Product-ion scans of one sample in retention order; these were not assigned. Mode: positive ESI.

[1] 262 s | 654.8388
| m/z | I |
| --- | --- |
| 115.0599 | 388 |
| 187.2304 | 322 |
| 309.1735 | 463 |
| 337.1096 | 496 |
| 337.1714 | 669 |
| 337.9242 | 1000 |
| 339.9212 | 339 |
| 363.1789 | 496 |
| 403.1094 | 364 |
| 423.2349 | 397 |
| 435.1635 | 347 |
| 472.1426 | 347 |
| 523.1865 | 355 |
| 539.6576 | 405 |
| 597.0141 | 388 |
| 608.1976 | 331 |
| 629.2173 | 355 |
| 645.3555 | 331 |
| 651.2239 | 488 |
| 652.2837 | 339 |
| 652.6773 | 331 |
| 653.2957 | 397 |

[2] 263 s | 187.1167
| m/z | I |
| --- | --- |
| 129.9697 | 188 |
| 144.9531 | 174 |
| 145.1010 | 196 |
| 163.1202 | 241 |
| 170.9681 | 201 |
| 171.1034 | 201 |
| 187.1182 | 1000 |

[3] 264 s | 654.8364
| m/z | I |
| --- | --- |
| 131.0497 | 269 |
| 155.0104 | 246 |
| 179.0376 | 303 |
| 190.0927 | 360 |
| 217.1202 | 223 |
| 231.9283 | 211 |
| 273.8914 | 206 |
| 305.0995 | 286 |
| 305.1378 | 371 |
| 337.1207 | 217 |
| 337.1922 | 434 |
| 337.9217 | 1000 |
| 338.2033 | 223 |
| 338.9274 | 332 |
| 339.9193 | 606 |
| 340.9179 | 286 |
| 357.9561 | 234 |
| 467.2299 | 206 |
| 569.3268 | 337 |
| 621.4137 | 246 |
| 651.3715 | 234 |
| 652.4183 | 229 |

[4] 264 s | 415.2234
| m/z | I |
| --- | --- |
| 97.0924 | 366 |
| 109.1078 | 366 |
| 125.0993 | 415 |
| 162.1354 | 423 |
| 181.9548 | 439 |
| 191.0736 | 374 |
| 191.1039 | 366 |
| 219.0984 | 415 |
| 227.1188 | 715 |
| 251.1490 | 415 |
| 253.1401 | 358 |
| 278.0873 | 406 |
| 279.1105 | 439 |
| 301.1423 | 390 |
| 301.2114 | 366 |
| 311.6598 | 398 |
| 348.9087 | 382 |
| 352.8681 | 423 |
| 396.1666 | 333 |
| 413.1656 | 342 |
| 413.2214 | 333 |
| 415.2281 | 1000 |

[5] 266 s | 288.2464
| m/z | I |
| --- | --- |
| 105.9666 | 76 |
| 109.0974 | 308 |
| 134.0953 | 76 |
| 135.0581 | 251 |
| 199.1354 | 94 |
| 221.2040 | 214 |
| 222.2205 | 120 |
| 223.2274 | 277 |
| 233.1150 | 302 |
| 235.2045 | 415 |
| 236.1026 | 214 |
| 242.0667 | 289 |
| 250.1880 | 208 |
| 252.2344 | 1000 |
| 253.2289 | 182 |
| 270.2441 | 239 |
| 271.1774 | 201 |
| 286.1875 | 289 |
| 288.2499 | 271 |

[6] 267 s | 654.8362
| m/z | I |
| --- | --- |
| 119.0458 | 168 |
| 124.0774 | 188 |
| 139.0542 | 176 |
| 166.0542 | 204 |
| 187.0972 | 180 |
| 195.0950 | 188 |
| 279.1441 | 172 |
| 291.1146 | 180 |
| 337.9251 | 1000 |
| 338.9162 | 272 |
| 339.9207 | 988 |
| 342.9124 | 172 |
| 361.1568 | 168 |
| 426.6696 | 188 |
| 436.2526 | 180 |
| 451.1731 | 188 |
| 509.2910 | 172 |
| 578.3192 | 176 |
| 651.9717 | 196 |
| 652.2868 | 172 |
| 652.3732 | 172 |
| 652.4139 | 184 |

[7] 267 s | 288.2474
| m/z | I |
| --- | --- |
| 111.0835 | 341 |
| 147.1123 | 349 |
| 151.1494 | 318 |
| 160.9340 | 264 |
| 209.1534 | 287 |
| 227.1132 | 295 |
| 233.1882 | 364 |
| 234.0430 | 124 |
| 234.2136 | 240 |
| 236.1732 | 450 |
| 236.2527 | 93 |
| 252.2301 | 1000 |
| 253.2290 | 388 |
| 255.1934 | 295 |
| 285.1517 | 473 |
| 286.2253 | 333 |
| 286.3360 | 101 |

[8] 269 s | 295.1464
| m/z | I |
| --- | --- |
| 89.0115 | 559 |
| 133.1040 | 636 |
| 135.0282 | 728 |
| 135.1161 | 520 |
| 151.1128 | 741 |
| 163.1485 | 533 |
| 179.0725 | 585 |
| 188.8848 | 663 |
| 189.0790 | 780 |
| 195.1757 | 676 |
| 217.0824 | 507 |
| 219.2124 | 728 |
| 235.1345 | 546 |
| 246.0688 | 533 |
| 251.0864 | 546 |
| 252.0998 | 741 |
| 257.2532 | 559 |
| 259.2057 | 572 |
| 261.1931 | 559 |
| 279.1941 | 610 |
| 293.1388 | 1000 |
| 293.1768 | 922 |

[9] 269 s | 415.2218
| m/z | I |
| --- | --- |
| 134.9797 | 393 |
| 135.0815 | 489 |
| 167.0793 | 372 |
| 171.0959 | 404 |
| 173.0592 | 489 |
| 179.0352 | 426 |
| 181.0381 | 607 |
| 189.1146 | 436 |
| 217.1381 | 372 |
| 227.1275 | 1000 |
| 245.1175 | 607 |
| 250.1978 | 489 |
| 276.2025 | 489 |
| 312.1559 | 564 |
| 319.3067 | 372 |
| 347.1778 | 542 |
| 369.2240 | 415 |
| 371.1195 | 415 |
| 375.1834 | 468 |
| 396.2861 | 447 |
| 397.2217 | 638 |
| 401.2502 | 383 |

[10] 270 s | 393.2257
| m/z | I |
| --- | --- |
| 105.0692 | 912 |
| 149.0306 | 603 |
| 188.0760 | 603 |
| 211.0951 | 1000 |
| 221.1392 | 559 |
| 237.1163 | 515 |
| 237.9077 | 588 |
| 239.1311 | 706 |
| 241.0802 | 691 |
| 241.1667 | 677 |
| 282.9078 | 574 |
| 285.1922 | 500 |
| 289.1823 | 544 |
| 303.1840 | 529 |
| 327.2150 | 838 |
| 332.1551 | 515 |
| 333.9640 | 588 |
| 347.2791 | 515 |
| 390.8372 | 574 |
| 391.2124 | 824 |
| 391.2781 | 485 |
| 391.3214 | 706 |

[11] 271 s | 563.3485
| m/z | I |
| --- | --- |
| 109.0268 | 512 |
| 121.0389 | 476 |
| 191.0242 | 512 |
| 229.0730 | 429 |
| 245.1114 | 417 |
| 251.1114 | 500 |
| 251.1794 | 691 |
| 260.1613 | 845 |
| 267.1190 | 500 |
| 285.1314 | 643 |
| 320.1606 | 536 |
| 345.7191 | 500 |
| 351.1656 | 643 |
| 433.4261 | 548 |
| 448.2059 | 417 |
| 481.0156 | 512 |
| 497.3067 | 417 |
| 521.2905 | 440 |
| 545.3138 | 607 |
| 561.2118 | 488 |
| 561.2726 | 536 |
| 561.3379 | 1000 |

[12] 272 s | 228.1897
| m/z | I |
| --- | --- |
| 109.0974 | 602 |
| 111.1128 | 430 |
| 115.0771 | 473 |
| 121.0957 | 387 |
| 129.0869 | 527 |
| 134.0354 | 570 |
| 135.1182 | 409 |
| 140.1122 | 570 |
| 149.0279 | 516 |
| 151.1480 | 441 |
| 152.8645 | 419 |
| 155.1046 | 516 |
| 158.9554 | 398 |
| 175.1467 | 634 |
| 176.1556 | 602 |
| 179.2053 | 452 |
| 184.9687 | 570 |
| 193.1585 | 1000 |
| 206.9428 | 430 |
| 211.1299 | 495 |
| 218.1273 | 548 |
| 226.0105 | 538 |

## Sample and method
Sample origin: Homo sapiens
Mass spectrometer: maXis
Study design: Skin swab samples were collected from 17 facial spots of one volunteer every day for 10 days to map the skin surface chemistry over time. Beauty products used by the subject were also analysed to relate skin molecules to product exposure.
Preparation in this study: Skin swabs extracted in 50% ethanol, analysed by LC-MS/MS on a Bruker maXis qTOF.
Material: facial skin swab
Time: day 4
Dataset: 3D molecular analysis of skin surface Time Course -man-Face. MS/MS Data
